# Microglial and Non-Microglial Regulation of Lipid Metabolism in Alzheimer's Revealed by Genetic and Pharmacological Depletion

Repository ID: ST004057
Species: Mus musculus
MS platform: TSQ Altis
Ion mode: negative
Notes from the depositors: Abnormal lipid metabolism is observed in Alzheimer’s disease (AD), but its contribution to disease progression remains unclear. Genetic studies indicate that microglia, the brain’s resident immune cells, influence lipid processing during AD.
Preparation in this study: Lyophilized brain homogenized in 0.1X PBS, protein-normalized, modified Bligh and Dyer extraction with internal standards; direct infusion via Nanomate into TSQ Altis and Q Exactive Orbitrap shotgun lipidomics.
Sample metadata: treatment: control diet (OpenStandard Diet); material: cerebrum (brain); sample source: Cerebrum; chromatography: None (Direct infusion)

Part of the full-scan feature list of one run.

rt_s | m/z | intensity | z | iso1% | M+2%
4 | 990.4 | 8.4e4 | - | - | -
4 | 724.5 | 5.3e4 | - | - | -
5 | 954.3 | 5.9e4 | - | - | -
5 | 718.1 | 5.1e4 | - | - | -
6 | 614.3 | 4.5e4 | - | - | -
6 | 929.9 | 4.3e4 | - | - | -
7 | 967.7 | 6.3e4 | - | - | -
7 | 805.4 | 5.7e4 | - | - | -
7 | 974.5 | 5.5e4 | - | - | -
7 | 616.0 | 2.8e4 | - | - | -
9 | 764.5 | 6.2e4 | - | - | -
10 | 720.6 | 6.1e4 | - | - | -
10 | 899.0 | 5.9e4 | - | - | -
10 | 866.8 | 5.6e4 | - | - | -
10 | 876.3 | 4.2e4 | - | - | -
11 | 968.5 | 5.8e4 | - | - | -
11 | 658.3 | 3.9e4 | - | - | -
11 | 773.8 | 3.8e4 | - | - | -
11 | 639.2 | 3.8e4 | - | - | -
11 | 936.0 | 3.4e4 | - | - | -
12 | 921.3 | 7.3e4 | - | - | -
12 | 960.9 | 4.5e4 | - | - | -
12 | 554.6 | 3.1e4 | - | - | -
14 | 913.4 | 7.8e4 | - | - | -
14 | 818.9 | 6.0e4 | - | - | -
14 | 941.3 | 5.9e4 | - | - | -
14 | 754.8 | 5.1e4 | - | - | -
14 | 911.8 | 4.2e4 | - | - | -
14 | 997.1 | 3.9e4 | - | - | -
14 | 625.9 | 2.9e4 | - | - | -
15 | 928.9 | 4.5e4 | - | - | -
15 | 664.4 | 2.8e4 | - | - | -
16 | 907.2 | 6.1e4 | - | - | -
16 | 995.6 | 4.3e4 | - | - | -
17 | 894.8 | 5.0e4 | - | - | -
17 | 764.3 | 4.2e4 | - | - | -
18 | 979.2 | 6.5e4 | - | - | -
18 | 952.4 | 5.6e4 | - | - | -
18 | 900.0 | 3.8e4 | - | - | -
19 | 949.4 | 6.5e4 | - | - | -
19 | 958.7 | 4.5e4 | - | - | -
19 | 785.6 | 4.2e4 | - | - | -
19 | 706.1 | 3.6e4 | - | - | -
20 | 943.6 | 5.0e4 | - | - | -
20 | 977.0 | 5.0e4 | - | - | -
20 | 712.3 | 4.9e4 | - | - | -
20 | 967.3 | 4.7e4 | - | - | -
20 | 910.6 | 3.5e4 | - | - | -
20 | 652.7 | 2.8e4 | - | - | -
21 | 799.6 | 1.2e5 | - | - | -
21 | 922.4 | 7.8e4 | - | - | -
21 | 623.5 | 6.2e4 | - | - | -
21 | 787.7 | 5.5e4 | - | - | -
21 | 909.9 | 4.0e4 | - | - | -
21 | 970.7 | 4.0e4 | - | - | -
21 | 666.3 | 3.9e4 | - | - | -
22 | 891.6 | 8.7e4 | - | - | -
22 | 957.8 | 6.8e4 | - | - | -
22 | 972.5 | 6.7e4 | - | - | -
22 | 995.5 | 5.9e4 | - | - | -
22 | 917.8 | 4.5e4 | - | - | -
22 | 927.8 | 3.7e4 | - | - | -
23 | 718.9 | 5.3e4 | - | - | -
23 | 884.9 | 5.3e4 | - | - | -
23 | 832.1 | 4.9e4 | - | - | -
23 | 896.2 | 3.7e4 | - | - | -
23 | 899.0 | 3.0e4 | - | - | -
24 | 860.6 | 8.6e4 | - | - | -
24 | 983.8 | 6.8e4 | - | - | -
24 | 853.5 | 6.6e4 | - | - | -
24 | 714.5 | 6.2e4 | - | - | -
24 | 935.6 | 5.9e4 | - | - | -
25 | 773.5 | 1.1e5 | - | - | -
25 | 782.4 | 6.5e4 | - | - | -
25 | 566.3 | 6.1e4 | - | - | -
25 | 651.5 | 4.5e4 | - | - | -
26 | 731.5 | 7.3e4 | - | - | -
26 | 705.2 | 5.3e4 | - | - | -
26 | 991.8 | 5.2e4 | - | - | -
26 | 877.1 | 4.9e4 | - | - | -
26 | 710.2 | 4.8e4 | - | - | -
26 | 696.6 | 4.7e4 | - | - | -
26 | 957.0 | 4.3e4 | - | - | -
26 | 856.1 | 4.3e4 | - | - | -
26 | 642.8 | 4.3e4 | - | - | -
26 | 968.9 | 3.8e4 | - | - | -
26 | 860.1 | 3.5e4 | - | - | -
26 | 930.0 | 2.9e4 | - | - | -
27 | 932.4 | 6.7e4 | - | - | -
27 | 974.9 | 5.7e4 | - | - | -
27 | 904.2 | 5.7e4 | - | - | -
27 | 671.6 | 4.6e4 | - | - | -
27 | 846.2 | 4.5e4 | - | - | -
27 | 928.4 | 4.3e4 | - | - | -
28 | 941.6 | 7.3e4 | - | - | -
28 | 620.0 | 4.3e4 | - | - | -
28 | 715.6 | 4.1e4 | - | - | -
28 | 926.0 | 3.3e4 | - | - | -
29 | 860.9 | 7.4e4 | - | - | -
29 | 609.3 | 5.6e4 | - | - | -
29 | 914.8 | 5.5e4 | - | - | -
29 | 879.9 | 4.6e4 | - | - | -
29 | 593.9 | 4.5e4 | - | - | -
29 | 645.0 | 3.9e4 | - | - | -
29 | 977.0 | 3.6e4 | - | - | -
29 | 637.7 | 3.6e4 | - | - | -
30 | 861.7 | 7.0e4 | - | - | -
30 | 798.1 | 5.8e4 | - | - | -
30 | 899.9 | 4.9e4 | - | - | -
30 | 854.6 | 4.9e4 | - | - | -
30 | 769.2 | 4.1e4 | - | - | -
30 | 873.0 | 4.0e4 | - | - | -
30 | 949.0 | 3.7e4 | - | - | -
31 | 849.3 | 7.0e4 | - | - | -
31 | 966.0 | 6.0e4 | 1 | 64 | -
31 | 997.9 | 5.9e4 | 1 | 94 | -
31 | 674.5 | 5.5e4 | - | - | -
31 | 542.4 | 5.2e4 | - | - | -
31 | 940.8 | 5.2e4 | - | - | -
31 | 938.9 | 4.4e4 | - | - | -
31 | 515.9 | 3.6e4 | - | - | -
32 | 862.7 | 1.4e5 | - | - | -
32 | 805.7 | 6.9e4 | - | - | -
32 | 844.3 | 5.8e4 | - | - | -
32 | 916.8 | 4.9e4 | - | - | -
32 | 938.0 | 4.4e4 | - | - | -
32 | 968.0 | 4.0e4 | - | - | -
32 | 931.1 | 3.8e4 | - | - | -
33 | 909.5 | 6.4e4 | - | - | -
33 | 989.4 | 6.1e4 | - | - | -
33 | 986.8 | 6.0e4 | - | - | -
33 | 982.4 | 5.5e4 | - | - | -
33 | 586.9 | 4.7e4 | - | - | -
33 | 852.9 | 3.9e4 | - | - | -
33 | 654.3 | 3.7e4 | - | - | -
33 | 628.9 | 3.6e4 | - | - | -
33 | 631.9 | 2.2e4 | - | - | -
34 | 892.9 | 9.1e4 | - | - | -
34 | 950.7 | 7.4e4 | - | - | -
34 | 863.1 | 6.1e4 | - | - | -
34 | 781.1 | 6.0e4 | - | - | -
34 | 831.1 | 5.9e4 | - | - | -
34 | 770.3 | 5.5e4 | - | - | -
34 | 899.5 | 5.4e4 | - | - | -
34 | 802.7 | 5.3e4 | - | - | -
34 | 984.2 | 4.9e4 | - | - | -
34 | 625.7 | 2.9e4 | - | - | -
34 | 839.0 | 2.8e4 | - | - | -
35 | 895.6 | 7.9e4 | - | - | -
35 | 935.6 | 5.6e4 | - | - | -
36 | 878.6 | 9.8e4 | - | - | -
36 | 920.4 | 6.6e4 | - | - | -
36 | 719.8 | 5.1e4 | - | - | -
36 | 614.2 | 3.8e4 | - | - | -
36 | 512.6 | 3.6e4 | - | - | -
37 | 801.4 | 7.4e4 | - | - | -
37 | 821.6 | 7.3e4 | - | - | -
37 | 807.2 | 5.2e4 | - | - | -
37 | 721.8 | 4.8e4 | - | - | -
37 | 510.4 | 3.5e4 | - | - | -
37 | 715.9 | 1.8e4 | - | - | -
38 | 785.4 | 8.7e4 | - | - | -
38 | 948.5 | 7.6e4 | - | - | -
38 | 913.5 | 6.3e4 | - | - | -
38 | 956.1 | 3.8e4 | - | - | -
38 | 694.1 | 3.7e4 | - | - | -
39 | 878.8 | 9.1e4 | - | - | -
39 | 784.7 | 7.9e4 | - | - | -
39 | 944.8 | 7.6e4 | - | - | -
39 | 813.4 | 7.4e4 | - | - | -
39 | 737.9 | 5.3e4 | - | - | -
39 | 718.3 | 5.1e4 | - | - | -
39 | 919.6 | 4.8e4 | - | - | -
39 | 954.0 | 3.0e4 | - | - | -
40 | 818.8 | 7.2e4 | - | - | -
40 | 985.4 | 6.8e4 | - | - | -
40 | 831.5 | 6.5e4 | - | - | -
40 | 993.5 | 5.7e4 | - | - | -
40 | 737.2 | 5.4e4 | - | - | -
40 | 999.0 | 5.4e4 | - | - | -
40 | 903.1 | 5.3e4 | - | - | -
40 | 930.8 | 4.8e4 | - | - | -
40 | 946.2 | 4.7e4 | - | - | -
40 | 704.8 | 3.6e4 | - | - | -
41 | 805.4 | 6.2e4 | - | - | -
41 | 876.0 | 4.8e4 | - | - | -
41 | 643.1 | 4.7e4 | - | - | -
41 | 948.0 | 4.4e4 | - | - | -
42 | 564.1 | 8.2e4 | - | - | -
42 | 912.5 | 7.2e4 | - | - | -
42 | 856.1 | 6.0e4 | - | - | -
42 | 940.3 | 5.3e4 | - | - | -
42 | 873.0 | 3.1e4 | - | - | -
43 | 910.7 | 6.3e4 | - | - | -
43 | 808.0 | 6.3e4 | - | - | -
43 | 803.1 | 4.8e4 | - | - | -
43 | 945.7 | 4.8e4 | - | - | -
43 | 875.2 | 3.6e4 | - | - | -
44 | 783.8 | 8.1e4 | - | - | -
44 | 797.9 | 7.3e4 | - | - | -
44 | 972.4 | 5.4e4 | - | - | -
44 | 936.1 | 5.1e4 | - | - | -
44 | 897.9 | 3.3e4 | - | - | -
45 | 927.7 | 6.4e4 | - | - | -
45 | 806.1 | 6.4e4 | - | - | -
45 | 942.0 | 6.0e4 | 1 | 82 | -
45 | 963.4 | 5.4e4 | - | - | -
45 | 958.9 | 5.4e4 | - | - | -
45 | 682.1 | 3.1e4 | - | - | -
46 | 773.2 | 9.7e4 | - | - | -
46 | 956.6 | 6.1e4 | - | - | -
46 | 974.3 | 6.0e4 | - | - | -
46 | 558.3 | 4.3e4 | - | - | -
46 | 870.9 | 4.1e4 | - | - | -
46 | 669.8 | 3.5e4 | - | - | -
47 | 733.9 | 4.2e4 | - | - | -
48 | 874.5 | 5.9e4 | - | - | -
48 | 877.0 | 4.7e4 | - | - | -
48 | 710.8 | 3.9e4 | - | - | -
48 | 935.3 | 3.8e4 | - | - | -
48 | 996.0 | 3.2e4 | - | - | -
48 | 666.1 | 2.6e4 | - | - | -
48 | 648.0 | 2.6e4 | - | - | -
49 | 944.0 | 6.1e4 | - | - | -
49 | 677.2 | 5.3e4 | - | - | -
49 | 968.0 | 5.2e4 | - | - | -
49 | 720.1 | 4.2e4 | - | - | -
49 | 682.9 | 3.0e4 | - | - | -
50 | 982.6 | 5.6e4 | - | - | -
50 | 894.8 | 4.8e4 | - | - | -
50 | 852.1 | 4.5e4 | - | - | -
50 | 988.2 | 4.5e4 | - | - | -
50 | 630.0 | 2.7e4 | - | - | -
50 | 533.6 | 2.4e4 | - | - | -
51 | 844.9 | 1.1e5 | - | - | -
51 | 718.5 | 7.6e4 | - | - | -
51 | 996.8 | 6.1e4 | - | - | -
51 | 953.0 | 6.0e4 | - | - | -
51 | 854.4 | 4.9e4 | - | - | -
52 | 849.7 | 7.4e4 | - | - | -
52 | 754.1 | 7.3e4 | - | - | -
53 | 894.0 | 5.8e4 | - | - | -
53 | 923.9 | 4.3e4 | - | - | -
53 | 634.4 | 4.0e4 | - | - | -
54 | 823.2 | 5.0e4 | - | - | -
55 | 993.3 | 7.8e4 | - | - | -
55 | 868.0 | 4.9e4 | - | - | -
55 | 676.8 | 3.5e4 | - | - | -
56 | 994.9 | 4.1e4 | - | - | -
